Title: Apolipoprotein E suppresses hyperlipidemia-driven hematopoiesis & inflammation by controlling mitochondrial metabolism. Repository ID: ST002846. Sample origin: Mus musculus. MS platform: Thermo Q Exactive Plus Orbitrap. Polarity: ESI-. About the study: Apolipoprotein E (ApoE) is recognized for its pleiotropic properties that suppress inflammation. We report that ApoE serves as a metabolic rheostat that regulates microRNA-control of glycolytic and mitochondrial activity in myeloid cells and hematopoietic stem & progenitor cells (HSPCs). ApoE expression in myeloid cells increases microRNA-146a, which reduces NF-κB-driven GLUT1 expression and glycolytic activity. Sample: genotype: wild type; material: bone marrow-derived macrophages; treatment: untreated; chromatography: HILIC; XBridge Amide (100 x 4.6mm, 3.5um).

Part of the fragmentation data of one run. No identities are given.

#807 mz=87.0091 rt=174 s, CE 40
79.8878, 34; 87.0092, 100

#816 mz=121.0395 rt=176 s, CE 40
59.0136, 59; 61.9883, 100; 78.9674, 28; 85.0800, 24

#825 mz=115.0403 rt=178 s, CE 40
71.0504, 100; 96.8847, 23; 115.0402, 78

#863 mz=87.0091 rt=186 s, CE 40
50.5955, 19; 51.7335, 20; 56.4505, 20; 87.0091, 100

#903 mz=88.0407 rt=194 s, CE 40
88.0042, 1; 88.0408, 100

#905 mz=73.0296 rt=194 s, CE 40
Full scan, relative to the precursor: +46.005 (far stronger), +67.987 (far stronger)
68.4258, 3; 73.0298, 100

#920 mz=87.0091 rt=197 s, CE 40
51.6131, 15; 58.9778, 20; 68.1393, 18; 76.4486, 21; 87.0091, 100

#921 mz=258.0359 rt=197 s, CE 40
59.0138, 3; 61.9883, 2; 79.9578, 6; 97.0659, 15; 98.0693, 13; 101.0607, 3; 102.0643, 3; 115.0767, 100; 116.0801, 86; 186.1592, 3; 195.1399, 3; 196.1429, 33; 214.1534, 6; 226.0548, 8; 258.0361, 7

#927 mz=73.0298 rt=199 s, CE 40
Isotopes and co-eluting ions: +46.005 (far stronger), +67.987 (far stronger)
56.8032, 100

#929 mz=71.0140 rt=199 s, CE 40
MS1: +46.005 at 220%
51.5240, 5; 71.0141, 100

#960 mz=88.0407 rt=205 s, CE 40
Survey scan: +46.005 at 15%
71.0141, 1; 88.0408, 100

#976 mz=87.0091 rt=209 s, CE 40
56.9402, 15; 68.4753, 15; 87.0091, 100

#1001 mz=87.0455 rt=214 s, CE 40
55.7969, 14; 58.1949, 14; 66.7370, 15; 67.6127, 15; 87.0457, 100

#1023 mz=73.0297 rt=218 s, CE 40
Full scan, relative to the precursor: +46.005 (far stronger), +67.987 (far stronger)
70.5708, 3; 73.0297, 100

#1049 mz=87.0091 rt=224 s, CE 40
50.5493, 17; 54.0112, 15; 63.5512, 21; 67.2111, 16; 87.0092, 100

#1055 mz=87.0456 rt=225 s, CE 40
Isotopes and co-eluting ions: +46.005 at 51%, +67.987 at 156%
54.5311, 4; 71.1886, 5; 87.0456, 100

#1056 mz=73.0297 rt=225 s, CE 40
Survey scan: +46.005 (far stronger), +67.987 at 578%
60.0648, 100

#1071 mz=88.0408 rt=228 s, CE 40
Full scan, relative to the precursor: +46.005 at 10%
87.8715, 1; 88.0041, 1; 88.0408, 100

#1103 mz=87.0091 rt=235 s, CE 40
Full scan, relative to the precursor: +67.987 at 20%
50.6232, 12; 52.2358, 12; 56.2483, 14; 59.7193, 15; 64.4245, 16; 69.1239, 15; 79.2257, 14; 87.0093, 100

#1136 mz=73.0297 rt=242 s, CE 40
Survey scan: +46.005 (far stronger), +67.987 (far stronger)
63.4096, 3; 73.0298, 100

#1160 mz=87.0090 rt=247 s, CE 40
51.7854, 16; 52.6615, 18; 64.9927, 19; 87.0092, 100

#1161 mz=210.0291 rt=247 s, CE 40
61.9884, 100

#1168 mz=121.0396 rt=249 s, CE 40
59.0138, 100; 67.8919, 51; 80.9666, 59; 84.9595, 63

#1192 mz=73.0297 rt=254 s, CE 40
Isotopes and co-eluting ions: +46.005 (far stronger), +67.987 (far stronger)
63.0579, 3; 73.0297, 100

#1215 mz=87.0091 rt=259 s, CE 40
53.1385, 16; 64.8902, 18; 65.1257, 17; 87.0092, 100

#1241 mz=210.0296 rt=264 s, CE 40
61.9884, 100

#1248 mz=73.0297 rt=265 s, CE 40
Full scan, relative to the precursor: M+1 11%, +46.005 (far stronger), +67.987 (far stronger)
57.8078, 3; 73.0297, 100

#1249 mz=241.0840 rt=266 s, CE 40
61.9884, 100; 118.9185, 25; 135.9190, 3; 148.9165, 4; 197.1552, 59; 212.9211, 3

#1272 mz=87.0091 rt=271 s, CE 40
61.3740, 17; 70.2604, 14; 70.6529, 14; 78.9556, 14; 87.0091, 100

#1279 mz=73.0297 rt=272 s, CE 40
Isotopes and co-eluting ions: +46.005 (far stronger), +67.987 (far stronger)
71.8748, 100

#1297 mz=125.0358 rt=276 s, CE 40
61.9884, 100; 65.4445, 3; 81.7515, 2; 107.5707, 3; 125.0359, 4

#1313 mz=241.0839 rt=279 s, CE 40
61.9884, 91; 102.9237, 3; 118.9184, 27; 148.9165, 4; 164.9122, 3; 179.1080, 2; 181.9119, 2; 197.1552, 100; 212.9198, 3; 223.0990, 2

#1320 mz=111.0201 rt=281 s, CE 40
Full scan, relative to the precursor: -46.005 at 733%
50.9520, 6; 111.0201, 100

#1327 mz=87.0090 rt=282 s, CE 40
54.4967, 18; 87.0093, 100

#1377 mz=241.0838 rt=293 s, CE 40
61.9884, 22; 118.9186, 11; 153.0926, 2; 179.1081, 3; 197.1181, 4; 197.1552, 100; 212.9199, 2; 223.0981, 3

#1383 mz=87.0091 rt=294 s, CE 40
51.8166, 13; 53.1702, 13; 56.4928, 12; 62.4390, 13; 68.8574, 14; 87.0090, 100

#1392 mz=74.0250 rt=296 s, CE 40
52.1344, 4; 53.7795, 4; 74.0250, 100

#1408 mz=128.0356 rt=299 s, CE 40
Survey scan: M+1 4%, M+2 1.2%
82.0303, 3; 128.0356, 100

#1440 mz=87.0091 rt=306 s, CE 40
51.5719, 17; 54.6728, 17; 56.6565, 16; 59.6287, 16; 70.1608, 19; 87.0090, 100

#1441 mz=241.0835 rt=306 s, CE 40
59.0136, 4; 179.1087, 3; 197.1178, 3; 197.1552, 100; 223.0972, 3; 223.1334, 3
